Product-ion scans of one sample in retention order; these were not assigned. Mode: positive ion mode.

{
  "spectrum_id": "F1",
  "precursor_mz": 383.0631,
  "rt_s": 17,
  "peak_list": {"110.0593": 98,"136.0301": 43,"139.0335": 48,"140.0513": 107,"155.0209": 54,"176.0396": 170,"183.1269": 68,"189.0015": 44,"193.9945": 60,"200.0121": 57,"203.0245": 999,"204.0287": 77,"205.0293": 53,"213.9764": 156,"219.0485": 73,"226.0154": 49,"233.0532": 55,"234.0558": 53,"254.0755": 53,"257.0632": 48,"269.0646": 45,"276.0974": 55,"315.1334": 47}
}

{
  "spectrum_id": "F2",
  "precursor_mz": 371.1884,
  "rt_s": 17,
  "peak_list": {"80.9377": 53,"96.0634": 53,"101.0596": 58,"110.0620": 60,"111.0590": 63,"112.0731": 103,"118.0696": 718,"119.0751": 76,"125.0522": 68,"126.0633": 53,"129.0869": 91,"140.0487": 493,"159.0325": 53,"161.0038": 53,"162.0272": 111,"167.0943": 170,"169.0753": 65,"176.0407": 87,"179.0930": 54,"191.0487": 339,"191.9984": 82,"193.9938": 142,"194.1011": 245,"195.0859": 999,"196.0892": 207,"197.0935": 53,"204.0247": 53,"204.0474": 56,"206.9872": 65,"210.0168": 152,"212.1162": 87,"231.0336": 54,"254.1257": 831,"255.1242": 189,"256.9381": 58,"257.0669": 217}
}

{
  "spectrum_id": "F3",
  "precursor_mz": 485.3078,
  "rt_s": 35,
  "peak_list": {"86.0955": 224,"110.0717": 214,"116.0770": 72,"130.0515": 87,"130.0811": 89,"131.1174": 131,"132.1035": 66,"136.0608": 124,"136.0778": 63,"143.1328": 70,"152.0541": 170,"159.1095": 77,"161.0663": 67,"166.0824": 98,"169.1003": 101,"173.1266": 87,"183.1509": 67,"184.0679": 73,"185.1294": 86,"186.1288": 64,"201.1224": 127,"215.1393": 66,"225.1219": 74,"226.1197": 74,"226.1512": 76,"242.1142": 77,"242.1482": 115,"244.1643": 999,"245.1650": 136,"254.1591": 171,"261.1419": 127,"283.1241": 78,"320.1440": 69,"354.2205": 71,"355.2035": 101,"485.3071": 156}
}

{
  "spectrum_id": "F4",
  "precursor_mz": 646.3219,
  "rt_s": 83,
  "peak_list": {"75.0354": 188,"87.1033": 200,"129.1076": 203,"133.0614": 191,"146.0828": 188,"147.1103": 194,"152.0752": 226,"156.0800": 185,"159.0770": 191,"173.0899": 232,"226.1505": 226,"229.1235": 255,"237.1240": 194,"243.1334": 200,"244.1320": 388,"244.1637": 999,"244.2286": 200,"245.1249": 191,"282.1336": 278,"284.6938": 188,"300.1488": 211,"314.1753": 209,"315.1978": 284,"332.1268": 275,"351.1772": 327,"369.1754": 194,"386.0048": 194,"414.2007": 200,"416.8549": 200,"419.2136": 255,"424.1353": 214,"441.1954": 209,"483.1301": 197,"501.2243": 243,"543.2488": 226,"646.3221": 591}
}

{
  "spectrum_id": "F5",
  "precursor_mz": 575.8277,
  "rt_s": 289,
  "peak_list": {"116.0668": 411,"129.0742": 199,"133.0889": 199,"136.0776": 185,"158.9090": 185,"177.1225": 199,"183.1494": 248,"187.1060": 270,"197.1298": 199,"197.1645": 287,"198.1750": 348,"199.1089": 210,"200.1425": 251,"225.1597": 345,"227.1026": 712,"229.1555": 544,"230.1085": 240,"230.1587": 248,"242.1492": 190,"243.0998": 188,"244.8542": 210,"245.1139": 527,"246.1156": 317,"247.1242": 477,"271.1371": 190,"292.1751": 193,"305.1884": 188,"326.2071": 221,"342.1842": 246,"344.1805": 999,"345.1887": 359,"357.2005": 246,"455.2641": 574,"474.7467": 215,"485.2718": 218,"574.3188": 237}
}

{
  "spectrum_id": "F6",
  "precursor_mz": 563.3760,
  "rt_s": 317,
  "peak_list": {"83.0460": 120,"115.0736": 136,"117.0869": 113,"129.1020": 134,"136.0777": 177,"136.9207": 140,"143.0901": 138,"199.0351": 107,"213.0958": 107,"227.1778": 109,"229.1084": 105,"229.1540": 155,"232.0940": 103,"236.1058": 111,"245.1343": 130,"249.0779": 126,"250.1080": 105,"265.1165": 115,"266.9635": 119,"298.8972": 105,"308.2243": 134,"334.8062": 103,"342.1112": 146,"342.1610": 198,"345.1792": 128,"349.0384": 128,"353.2964": 111,"374.7308": 105,"382.4434": 103,"395.2575": 113,"404.9356": 130,"417.1372": 111,"441.2622": 117,"444.2447": 120,"477.7185": 113,"563.3732": 999}
}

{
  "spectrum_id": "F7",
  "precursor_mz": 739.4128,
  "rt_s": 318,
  "peak_list": {"136.0729": 127,"144.0714": 154,"183.1460": 138,"193.0979": 149,"195.1197": 142,"200.1134": 129,"211.1517": 209,"229.1542": 999,"229.1926": 136,"230.1528": 251,"236.1461": 202,"245.1162": 400,"247.1302": 131,"266.1292": 140,"273.1338": 345,"274.1359": 205,"301.1267": 378,"302.1383": 289,"315.2049": 127,"320.1938": 178,"331.2436": 122,"346.1585": 122,"373.1775": 131,"393.1969": 129,"398.1845": 334,"399.1849": 122,"409.2512": 145,"410.1384": 140,"434.2744": 129,"494.6899": 134,"511.2695": 142,"524.0787": 154,"578.0167": 176,"578.8677": 145,"583.3259": 216,"680.3833": 142}
}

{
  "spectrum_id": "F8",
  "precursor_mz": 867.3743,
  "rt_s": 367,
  "peak_list": {"437.1921": 163,"453.1685": 999,"454.1714": 273,"455.1684": 134}
}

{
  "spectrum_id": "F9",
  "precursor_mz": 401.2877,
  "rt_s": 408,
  "peak_list": {"46.9365": 84,"90.0593": 77,"94.0780": 96,"95.0892": 67,"118.0654": 72,"123.1146": 97,"124.9541": 88,"135.0013": 84,"149.0165": 77,"156.0848": 77,"157.8506": 68,"160.0184": 96,"167.9836": 117,"180.9018": 74,"188.9655": 55,"202.1121": 74,"202.9551": 106,"208.0188": 74,"216.8350": 78,"229.1564": 99,"232.9546": 55,"256.1263": 59,"259.1192": 70,"264.9338": 71,"267.1126": 59,"268.0069": 103,"271.1042": 77,"288.1352": 97,"296.1024": 97,"296.2950": 160,"296.3249": 100,"336.8714": 55,"355.2117": 62,"373.1620": 57,"373.1927": 54,"401.2863": 999}
}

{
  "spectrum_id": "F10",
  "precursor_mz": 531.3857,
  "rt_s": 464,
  "peak_list": {"136.0080": 103,"175.0280": 128,"176.0657": 110,"225.2372": 68,"229.1564": 107,"246.0406": 114,"246.9926": 105,"248.0779": 91,"259.0136": 75,"273.9923": 64,"304.8758": 87,"305.9388": 114,"309.0797": 80,"341.0622": 96,"344.2267": 98,"353.0159": 110,"363.9344": 82,"372.0186": 105,"379.0954": 103,"387.1615": 128,"393.0077": 110,"401.2037": 116,"403.1692": 87,"417.2321": 144,"437.1790": 91,"447.1821": 144,"468.9989": 82,"471.6891": 80,"485.2994": 123,"489.2620": 87,"512.2906": 82,"529.3023": 55,"531.3862": 999}
}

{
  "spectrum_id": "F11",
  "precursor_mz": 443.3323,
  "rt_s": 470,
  "peak_list": {"87.1125": 147,"95.0853": 171,"102.0933": 132,"115.0330": 120,"123.1143": 169,"164.9264": 113,"175.0963": 149,"176.9267": 123,"203.1081": 111,"214.1183": 116,"228.9097": 118,"235.8551": 87,"236.0903": 137,"245.9128": 113,"257.0784": 132,"278.0744": 135,"279.0831": 77,"283.2566": 142,"284.2610": 89,"294.7050": 91,"300.2870": 111,"305.1569": 118,"320.2256": 89,"320.8556": 123,"325.3257": 111,"334.3513": 96,"335.1369": 140,"340.3466": 135,"342.3151": 120,"347.1429": 111,"370.3831": 123,"386.4772": 111,"405.1673": 118,"434.0506": 89,"440.3978": 87,"443.3326": 999}
}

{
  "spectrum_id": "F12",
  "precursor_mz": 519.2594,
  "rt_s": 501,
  "peak_list": {"148.9874": 78,"157.9531": 86,"177.0668": 62,"194.0852": 119,"220.2204": 112,"221.1152": 45,"225.9029": 67,"251.0454": 108,"251.1274": 72,"252.9706": 100,"265.1345": 64,"280.9859": 94,"282.8250": 44,"284.7036": 101,"292.1375": 67,"301.1420": 83,"307.1074": 180,"308.1786": 66,"309.1216": 97,"322.9850": 61,"333.0876": 70,"334.0643": 89,"363.1730": 119,"363.8471": 58,"364.1885": 76,"377.6878": 91,"399.1199": 95,"419.2730": 56,"420.2366": 91,"423.3206": 42,"429.9972": 47,"437.0169": 94,"475.2880": 76,"515.4179": 81,"516.3578": 72,"519.2603": 999}
}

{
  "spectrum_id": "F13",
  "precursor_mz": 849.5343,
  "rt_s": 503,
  "peak_list": {"166.9492": 74,"196.8643": 74,"207.0020": 87,"249.1746": 61,"262.9440": 64,"298.9206": 59,"301.1105": 82,"306.8465": 59,"313.2767": 71,"323.1038": 100,"353.2663": 100,"353.3217": 100,"355.1775": 96,"359.0242": 96,"364.9167": 92,"375.1110": 59,"455.4503": 63,"458.8420": 67,"466.3628": 56,"467.2089": 66,"510.8420": 61,"518.4590": 75,"519.2584": 999,"520.2603": 280,"521.4417": 108,"537.3953": 88,"549.4796": 98,"549.5284": 69,"662.5513": 61,"686.4624": 63,"717.3815": 77,"723.0204": 64,"760.2910": 71,"766.9929": 58,"801.0956": 71,"812.3032": 71}
}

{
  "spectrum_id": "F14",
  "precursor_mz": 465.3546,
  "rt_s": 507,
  "peak_list": {"132.1044": 49,"133.1070": 44,"135.0032": 71,"145.0536": 68,"162.0466": 67,"164.9570": 73,"179.1015": 52,"184.8832": 41,"196.0048": 45,"209.0177": 54,"209.1097": 40,"220.2262": 53,"222.1212": 58,"222.9011": 51,"234.2823": 61,"235.8123": 41,"259.0871": 55,"299.0756": 53,"311.1765": 49,"311.2852": 42,"333.9478": 53,"334.7366": 54,"337.3750": 53,"353.2346": 80,"354.2372": 91,"363.2556": 52,"368.3503": 48,"368.6824": 47,"408.1256": 52,"417.2966": 70,"424.2862": 61,"432.0027": 50,"434.9620": 73,"447.1860": 49,"462.3708": 40,"465.3555": 999}
}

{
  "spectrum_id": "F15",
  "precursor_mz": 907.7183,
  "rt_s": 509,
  "peak_list": {"87.0432": 76,"133.0887": 64,"162.0516": 81,"178.2034": 52,"222.7439": 60,"247.1612": 65,"247.8837": 50,"283.0222": 48,"301.8322": 54,"306.9897": 56,"342.0099": 47,"379.3353": 48,"413.8200": 53,"460.1635": 54,"464.2489": 46,"465.1535": 63,"465.3524": 999,"465.4408": 67,"466.3033": 62,"466.3555": 265,"466.3986": 111,"467.3539": 93,"535.9866": 45,"549.5002": 48,"578.2123": 46,"578.5039": 46,"601.5162": 49,"663.4479": 53,"715.8231": 45,"807.7722": 55,"815.2926": 49,"843.4064": 53,"865.0193": 49,"890.2062": 74,"903.5775": 46,"904.6056": 57}
}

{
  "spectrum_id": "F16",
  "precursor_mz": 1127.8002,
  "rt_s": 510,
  "peak_list": {"125.1297": 68,"149.1767": 54,"166.1720": 66,"221.1474": 90,"244.0583": 65,"300.0597": 75,"374.9459": 61,"396.2734": 82,"434.7217": 57,"441.1616": 62,"465.2565": 77,"465.3531": 999,"465.4595": 88,"465.9256": 58,"466.3607": 383,"467.1880": 68,"467.3576": 164,"486.9648": 95,"574.7758": 76,"577.5433": 68,"580.5331": 59,"666.2905": 62,"667.2761": 58,"670.8137": 57,"674.8873": 66,"729.7399": 55,"756.5364": 61,"769.3355": 66,"781.4415": 59,"800.2866": 54,"870.7000": 55,"990.4727": 58,"1034.0475": 59,"1059.6265": 77,"1124.6243": 68,"1125.6511": 73}
}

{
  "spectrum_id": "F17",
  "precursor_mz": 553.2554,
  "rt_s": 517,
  "peak_list": {"110.9716": 120,"119.0914": 46,"147.9966": 101,"148.9704": 82,"184.8860": 74,"186.7911": 77,"186.8862": 90,"186.9514": 82,"193.1365": 82,"194.0105": 83,"196.0649": 67,"237.1453": 77,"244.8416": 75,"245.0998": 64,"280.7161": 46,"295.1591": 67,"315.0389": 96,"319.0529": 98,"327.2037": 80,"330.2565": 64,"379.1805": 95,"380.2962": 56,"384.7908": 56,"389.1785": 46,"404.0397": 66,"407.3350": 72,"415.5001": 74,"419.1726": 67,"420.1980": 98,"432.2137": 51,"520.6165": 82,"549.8453": 63,"550.2230": 66,"550.6157": 140,"551.3707": 80,"553.2569": 999}
}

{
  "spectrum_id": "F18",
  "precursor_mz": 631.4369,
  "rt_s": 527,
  "peak_list": {"133.0818": 74,"184.8885": 61,"198.9562": 54,"209.0665": 44,"220.7456": 74,"229.1532": 66,"233.1699": 70,"242.8489": 60,"251.0800": 93,"284.2641": 78,"291.1426": 125,"300.0801": 43,"308.2516": 50,"326.8079": 68,"341.1499": 41,"343.1650": 97,"350.2235": 81,"360.7629": 73,"360.9971": 60,"375.1997": 57,"385.1181": 61,"386.0940": 63,"398.8376": 43,"398.9766": 63,"418.8250": 58,"442.9543": 73,"489.8552": 48,"490.3305": 76,"511.4041": 97,"513.3480": 50,"515.3362": 74,"538.3314": 51,"597.7821": 54,"607.7040": 67,"629.5574": 95,"631.4387": 999}
}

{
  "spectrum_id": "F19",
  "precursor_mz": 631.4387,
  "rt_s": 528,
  "peak_list": {"115.0735": 57,"116.0801": 109,"149.0917": 55,"162.1352": 109,"167.1139": 73,"176.0683": 57,"190.9088": 98,"191.0288": 84,"233.2399": 65,"238.1596": 67,"246.1778": 103,"285.2775": 92,"307.1395": 78,"307.2602": 95,"311.1275": 55,"350.2127": 62,"364.8982": 82,"375.2578": 68,"389.0883": 65,"415.0301": 94,"419.1671": 54,"429.2720": 101,"432.7346": 76,"447.2703": 79,"458.5233": 68,"460.2234": 59,"470.2136": 68,"487.4256": 67,"492.1330": 59,"495.3664": 57,"591.9983": 86,"622.4703": 63,"628.4061": 62,"629.2238": 86,"629.4232": 62,"631.4401": 999}
}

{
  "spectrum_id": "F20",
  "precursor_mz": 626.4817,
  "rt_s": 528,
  "peak_list": {"73.9100": 96,"105.9576": 96,"130.0833": 91,"132.9856": 84,"133.0854": 93,"134.0169": 84,"135.0013": 173,"172.0922": 72,"179.0031": 76,"185.0590": 81,"242.8486": 79,"243.0965": 124,"244.8509": 65,"257.1581": 108,"283.2638": 999,"283.3099": 88,"283.9393": 117,"284.2682": 125,"285.2786": 94,"286.8409": 65,"293.2905": 125,"297.0097": 67,"302.8208": 84,"311.2923": 70,"314.2737": 88,"324.8096": 67,"339.3058": 74,"353.2699": 65,"367.3288": 72,"368.3315": 88,"385.9303": 81,"427.2274": 93,"471.9438": 77,"507.9399": 79,"568.3220": 76,"615.5855": 77}
}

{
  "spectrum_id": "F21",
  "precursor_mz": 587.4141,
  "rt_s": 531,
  "peak_list": {"60.9851": 63,"89.0830": 115,"168.0792": 72,"174.1011": 63,"176.0343": 79,"184.8998": 104,"186.0911": 102,"201.1160": 93,"236.9712": 77,"240.9692": 63,"246.1034": 115,"262.8675": 63,"283.2603": 81,"285.2746": 86,"294.2041": 76,"302.1403": 88,"306.2419": 79,"328.1686": 107,"346.7880": 83,"362.2607": 88,"365.2635": 104,"370.0204": 88,"370.7511": 83,"392.7837": 86,"416.2669": 97,"442.3197": 63,"450.7209": 74,"452.3346": 63,"459.3333": 92,"513.1647": 62,"525.9835": 102,"568.7543": 93,"578.2325": 70,"585.4191": 88,"585.5069": 67,"587.4120": 999}
}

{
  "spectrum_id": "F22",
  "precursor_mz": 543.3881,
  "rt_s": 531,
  "peak_list": {"87.0422": 166,"109.1054": 71,"135.0016": 67,"140.0132": 75,"143.0117": 66,"184.1626": 65,"184.8948": 83,"192.1655": 76,"215.0389": 65,"234.1368": 81,"256.2625": 182,"257.2601": 80,"259.0812": 74,"283.2616": 128,"284.2649": 108,"284.2883": 62,"286.8145": 66,"287.1479": 74,"302.8283": 58,"311.2972": 53,"312.2968": 80,"312.3390": 54,"345.2682": 50,"373.1665": 65,"380.8592": 52,"396.9076": 53,"399.2199": 59,"422.3893": 101,"434.0928": 55,"503.2741": 59,"506.1949": 61,"534.3092": 65,"540.5406": 81,"540.5999": 66,"541.3954": 53,"543.3856": 999}
}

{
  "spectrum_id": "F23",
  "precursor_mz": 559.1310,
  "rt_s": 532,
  "peak_list": {"140.0672": 83,"140.9603": 102,"141.1350": 103,"184.8888": 83,"191.1828": 96,"210.0309": 114,"225.0643": 83,"227.0609": 105,"248.8395": 82,"248.8991": 87,"252.1367": 82,"269.0136": 98,"276.9255": 87,"282.0534": 85,"283.0425": 87,"288.0207": 138,"298.9453": 85,"300.0668": 85,"301.0904": 69,"318.9288": 85,"336.1460": 76,"357.0669": 76,"358.0633": 112,"360.0540": 102,"393.1143": 82,"405.2076": 83,"412.2206": 87,"447.1992": 76,"501.2154": 74,"516.2490": 89,"542.8017": 82,"551.8006": 116,"557.3707": 132,"559.1326": 999}
}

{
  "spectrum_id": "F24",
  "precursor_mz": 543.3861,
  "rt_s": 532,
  "peak_list": {"77.1020": 53,"135.0754": 65,"137.0580": 58,"137.1348": 78,"157.0824": 57,"162.0501": 61,"183.0768": 79,"184.8861": 53,"186.0855": 58,"197.0823": 54,"210.0510": 81,"217.1339": 57,"226.0585": 70,"250.9072": 53,"253.1130": 55,"256.2673": 57,"263.1380": 53,"283.2834": 60,"284.2914": 49,"288.0308": 66,"305.2231": 57,"311.2920": 95,"312.3000": 51,"313.3055": 51,"322.8030": 77,"331.1822": 63,"354.9460": 54,"355.2007": 62,"356.8549": 47,"358.0651": 50,"405.7360": 54,"447.4136": 56,"499.2769": 69,"537.3964": 48,"541.2975": 58,"543.3880": 999}
}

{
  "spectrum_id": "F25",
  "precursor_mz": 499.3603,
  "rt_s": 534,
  "peak_list": {"70.9311": 38,"80.9471": 46,"147.0791": 25,"155.0187": 35,"166.8724": 30,"184.0706": 28,"200.0965": 29,"214.0690": 58,"245.0688": 27,"255.1347": 48,"259.0361": 31,"260.8662": 29,"264.7269": 31,"269.1048": 46,"284.2745": 30,"301.2007": 33,"312.9220": 39,"319.1808": 40,"341.2348": 43,"355.1893": 33,"361.2279": 33,"388.8689": 45,"415.3178": 36,"440.6817": 39,"446.4930": 27,"450.5135": 41,"461.3202": 31,"462.8457": 27,"466.3550": 51,"484.3803": 39,"487.4740": 38,"488.3171": 25,"492.4243": 31,"492.5919": 25,"497.3330": 38,"499.3595": 999}
}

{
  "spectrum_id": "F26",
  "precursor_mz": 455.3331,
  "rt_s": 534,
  "peak_list": {"84.0835": 92,"133.1026": 88,"162.0492": 82,"162.9107": 74,"163.0148": 103,"168.0378": 67,"168.8970": 71,"173.8491": 64,"175.1490": 74,"176.0631": 64,"184.8860": 106,"197.0766": 82,"203.1450": 96,"214.1824": 114,"217.0928": 84,"255.8465": 69,"256.2592": 88,"268.2934": 80,"283.2665": 104,"301.8047": 40,"341.3156": 66,"349.7963": 75,"356.2654": 87,"415.2611": 66,"450.2182": 53,"453.2476": 59,"455.3352": 999}
}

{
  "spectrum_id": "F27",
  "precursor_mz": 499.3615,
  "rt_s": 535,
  "peak_list": {"115.0693": 66,"118.0913": 111,"152.0138": 76,"162.9085": 76,"178.9154": 65,"210.0452": 73,"217.1016": 110,"235.2237": 68,"257.9079": 73,"259.2121": 45,"325.9643": 65,"341.1099": 106,"345.0534": 63,"349.8036": 56,"357.8205": 66,"361.4017": 66,"362.2790": 108,"383.2833": 51,"411.1031": 86,"441.2452": 70,"442.1644": 58,"447.2830": 75,"453.5312": 61,"457.3153": 75,"458.3277": 46,"461.1024": 66,"461.9224": 58,"465.3553": 55,"465.6855": 78,"480.2633": 56,"483.1822": 58,"496.3182": 61,"497.2744": 51,"497.3640": 85,"497.5236": 51,"499.3621": 999}
}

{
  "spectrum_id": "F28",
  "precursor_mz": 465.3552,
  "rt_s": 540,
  "peak_list": {"102.0873": 30,"128.1093": 57,"133.0862": 42,"133.9893": 30,"151.1059": 36,"176.0605": 41,"195.1224": 39,"210.0452": 42,"223.0705": 37,"235.1688": 39,"243.0625": 45,"255.1379": 29,"261.1777": 36,"273.0454": 41,"315.6780": 42,"316.2115": 43,"337.6711": 28,"339.2510": 46,"353.2226": 70,"353.2309": 59,"353.2483": 118,"353.3111": 54,"354.2278": 77,"368.3545": 35,"376.1789": 32,"381.2117": 31,"389.8809": 39,"397.2596": 28,"420.2750": 54,"438.2105": 47,"444.4078": 39,"459.1835": 29,"462.3455": 45,"463.3805": 41,"463.6544": 33,"465.3550": 999}
}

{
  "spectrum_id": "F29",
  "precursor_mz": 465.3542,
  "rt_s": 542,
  "peak_list": {"101.9727": 39,"109.1010": 71,"144.0402": 30,"177.1117": 30,"186.1232": 41,"188.9162": 50,"192.8104": 28,"227.1174": 48,"233.1487": 41,"259.2374": 54,"279.0928": 42,"306.8571": 33,"308.1714": 49,"310.7032": 54,"311.2956": 43,"323.1598": 55,"325.2717": 43,"353.2274": 113,"353.2696": 45,"354.2394": 63,"355.2264": 32,"358.9190": 29,"365.2208": 30,"368.3617": 32,"375.2960": 34,"390.9607": 32,"404.3311": 38,"419.2197": 33,"419.3256": 34,"425.2366": 38,"435.4056": 35,"456.4268": 39,"461.0934": 44,"463.3029": 59,"463.4570": 50,"465.3538": 999}
}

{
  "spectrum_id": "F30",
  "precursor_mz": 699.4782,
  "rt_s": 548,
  "peak_list": {"100.0826": 125,"101.0914": 108,"117.0867": 233,"154.1314": 137,"175.1344": 199,"186.1246": 184,"210.0797": 121,"214.1387": 141,"215.1391": 156,"221.1388": 123,"232.0846": 141,"244.1622": 139,"251.2438": 217,"273.1899": 115,"325.2726": 999,"325.3436": 113,"326.2802": 147,"336.7766": 117,"338.9726": 125,"344.7579": 129,"354.2719": 121,"376.2626": 252,"381.3047": 143,"419.1671": 117,"449.2863": 113,"466.2947": 162,"528.6712": 121,"559.5110": 149,"559.5649": 113,"560.5212": 127,"561.5284": 227,"572.0054": 115,"633.3693": 117,"688.9812": 119,"697.4921": 166,"699.4792": 287}
}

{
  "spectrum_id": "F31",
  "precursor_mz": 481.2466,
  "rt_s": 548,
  "peak_list": {"49.0448": 99,"49.9328": 127,"147.9458": 82,"165.2125": 132,"177.9912": 139,"178.8781": 130,"183.1143": 122,"209.0839": 132,"251.1148": 75,"254.0562": 82,"256.2634": 92,"275.0725": 139,"285.8082": 132,"291.1089": 146,"322.1816": 115,"322.2672": 151,"353.2511": 120,"381.3280": 146,"418.1421": 151,"423.6928": 122,"425.1921": 295,"426.2007": 179,"439.3096": 54,"464.3307": 122,"478.4916": 90,"479.3748": 80,"479.4314": 78,"481.2483": 999}
}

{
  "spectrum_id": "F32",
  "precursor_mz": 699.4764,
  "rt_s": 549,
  "peak_list": {"87.0439": 126,"117.0925": 248,"133.0819": 132,"137.0983": 124,"145.0825": 113,"175.1335": 178,"184.0733": 126,"186.1207": 274,"197.1520": 117,"197.9399": 128,"215.1435": 128,"221.1477": 132,"230.1023": 117,"242.2852": 126,"255.1633": 117,"259.1992": 117,"273.1834": 176,"293.3076": 152,"302.0085": 113,"325.2732": 999,"326.2844": 217,"339.2856": 193,"340.3100": 122,"341.2017": 139,"357.3581": 150,"376.2602": 195,"377.2646": 204,"448.2856": 180,"503.0638": 141,"504.2058": 137,"505.4833": 119,"559.5057": 504,"561.5311": 204,"563.4840": 126,"631.6697": 117,"699.4727": 371}
}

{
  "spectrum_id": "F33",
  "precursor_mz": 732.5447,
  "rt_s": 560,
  "peak_list": {"72.8813": 76,"107.0139": 73,"128.0484": 78,"135.1491": 100,"167.1625": 97,"184.0718": 999,"203.1278": 99,"253.2486": 102,"256.0974": 95,"264.2804": 106,"325.2713": 158,"326.2870": 97,"327.2825": 85,"335.1803": 80,"339.2910": 83,"344.1600": 87,"370.8803": 73,"372.3633": 111,"403.2805": 121,"421.2776": 74,"448.0901": 74,"463.3671": 85,"490.2469": 83,"504.4240": 83,"563.5875": 97,"589.5170": 142,"590.5379": 95,"607.4443": 109,"619.4183": 87,"629.4277": 81,"633.3788": 90,"652.7308": 95,"687.4297": 76,"729.0197": 95,"729.9863": 81,"732.5451": 163}
}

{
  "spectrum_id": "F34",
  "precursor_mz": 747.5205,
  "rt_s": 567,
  "peak_list": {"95.0815": 131,"135.1163": 131,"151.0033": 129,"184.0785": 197,"185.0726": 124,"185.8876": 127,"195.0053": 176,"196.0371": 117,"206.1138": 120,"207.9989": 141,"226.1571": 166,"257.9112": 148,"284.8184": 117,"312.2902": 117,"312.3175": 166,"325.2723": 328,"338.2668": 150,"339.2914": 171,"365.1035": 122,"405.3196": 129,"481.1787": 143,"547.0197": 124,"563.5091": 213,"564.4995": 124,"577.5115": 246,"577.5670": 162,"578.5173": 127,"579.5233": 136,"603.5433": 286,"604.5406": 164,"691.0182": 127,"733.0951": 141,"744.4821": 157,"744.5484": 138,"745.5909": 120,"747.5209": 999}
}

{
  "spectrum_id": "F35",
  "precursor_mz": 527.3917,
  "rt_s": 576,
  "peak_list": {"111.1162": 66,"184.8861": 47,"188.8919": 42,"188.9137": 67,"190.8367": 45,"202.1264": 65,"218.0694": 60,"233.0884": 42,"243.1225": 55,"254.0184": 62,"270.9277": 63,"284.2948": 55,"297.0613": 66,"303.1291": 45,"313.1296": 42,"335.6724": 46,"347.1246": 58,"347.1728": 42,"359.0250": 42,"359.1531": 47,"389.7123": 68,"394.3292": 48,"397.7512": 44,"417.2080": 58,"471.4002": 44,"473.3012": 48,"478.5312": 65,"482.2260": 50,"491.2562": 44,"509.3750": 56,"525.3123": 49,"525.3466": 95,"525.4223": 47,"525.6046": 44,"525.8507": 67,"527.3920": 999}
}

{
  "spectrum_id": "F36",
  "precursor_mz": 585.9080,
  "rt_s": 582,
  "peak_list": {"87.0420": 942,"91.9805": 999,"95.8992": 728,"103.0798": 913,"116.0715": 728,"157.1251": 956,"175.1305": 799,"215.1639": 628,"224.0959": 642,"248.8581": 714,"252.9579": 685,"264.8400": 671,"295.1966": 714,"301.1626": 628,"347.3688": 628,"348.7967": 657,"378.9134": 657,"400.2883": 885,"411.3206": 814,"413.1935": 685,"413.2541": 671,"416.7084": 928,"446.9844": 671,"468.3747": 714,"473.8112": 571,"478.7831": 742,"501.8872": 585,"522.5368": 628,"526.5251": 742,"529.3387": 614,"539.9797": 671,"557.2584": 599,"582.3737": 671,"583.3432": 899,"583.4536": 742,"584.2846": 628}
}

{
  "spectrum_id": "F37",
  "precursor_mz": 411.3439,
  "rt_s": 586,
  "peak_list": {"90.9709": 44,"135.0245": 96,"153.0991": 98,"155.1846": 69,"162.0517": 84,"170.1341": 101,"187.1527": 63,"203.1733": 46,"224.7720": 111,"253.1287": 86,"266.1000": 111,"301.1420": 59,"306.3249": 107,"313.2773": 77,"325.0032": 77,"365.2820": 101,"371.1622": 75,"380.8586": 88,"381.2156": 77,"406.8899": 115,"407.2870": 61,"411.3439": 999}
}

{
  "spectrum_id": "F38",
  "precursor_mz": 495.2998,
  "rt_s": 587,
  "peak_list": {"101.0714": 98,"110.1167": 121,"137.1369": 141,"141.0120": 82,"150.0276": 113,"171.1181": 133,"175.1488": 86,"193.8857": 80,"196.1232": 117,"200.8619": 135,"206.1164": 88,"253.1506": 96,"266.7844": 125,"280.8591": 111,"284.8228": 78,"301.0693": 115,"302.8172": 80,"310.9765": 137,"336.9661": 104,"341.7965": 84,"356.2801": 90,"359.0471": 104,"363.7862": 107,"369.2551": 96,"378.2866": 86,"393.2556": 92,"396.1228": 78,"437.1828": 90,"441.2156": 90,"447.2784": 82,"482.2689": 113,"492.4634": 84,"493.2234": 129,"493.5272": 129,"493.7127": 117,"495.2963": 999}
}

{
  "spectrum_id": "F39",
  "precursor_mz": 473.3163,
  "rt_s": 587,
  "peak_list": {"80.9434": 116,"123.1187": 112,"135.0059": 87,"147.0500": 132,"151.0105": 114,"156.0325": 94,"171.0739": 105,"176.0656": 136,"184.8858": 114,"185.8900": 123,"223.1118": 132,"233.1214": 98,"249.0686": 373,"250.0685": 87,"268.1108": 101,"272.2967": 89,"280.8658": 136,"285.9895": 143,"286.1744": 125,"290.9019": 103,"291.2308": 132,"300.7762": 152,"304.9102": 94,"305.1317": 351,"306.1344": 183,"349.0824": 105,"361.1893": 999,"362.1952": 103,"364.1654": 118,"374.2339": 172,"417.2613": 221,"427.2547": 107,"433.3382": 92,"457.3532": 112,"468.5293": 89,"471.3289": 268}
}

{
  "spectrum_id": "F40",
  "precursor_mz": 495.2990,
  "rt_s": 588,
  "peak_list": {"114.0351": 97,"123.9406": 119,"132.1020": 115,"145.0727": 126,"153.0719": 130,"161.8669": 123,"162.0490": 108,"175.0541": 121,"178.9019": 144,"185.8819": 105,"191.1248": 126,"197.1127": 85,"200.8703": 105,"239.1360": 119,"251.0768": 101,"271.1072": 121,"278.8238": 132,"284.8476": 126,"328.9857": 79,"329.2202": 81,"335.3186": 141,"345.1601": 90,"363.1922": 141,"384.1707": 81,"408.7823": 103,"446.8874": 97,"477.8088": 115,"484.5066": 61,"488.8042": 67,"492.4236": 150,"492.4545": 67,"493.2401": 61,"493.3460": 90,"493.3858": 76,"493.5442": 112,"495.2977": 999}
}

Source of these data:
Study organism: Homo sapiens
Mass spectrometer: maXis
Preparation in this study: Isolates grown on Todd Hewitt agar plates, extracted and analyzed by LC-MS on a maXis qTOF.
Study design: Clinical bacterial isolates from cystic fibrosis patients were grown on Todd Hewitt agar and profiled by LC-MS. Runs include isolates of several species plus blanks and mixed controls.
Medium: Todd Hewitt agar
Material: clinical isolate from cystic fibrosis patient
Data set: CF Strains Todd Hewitt Agar
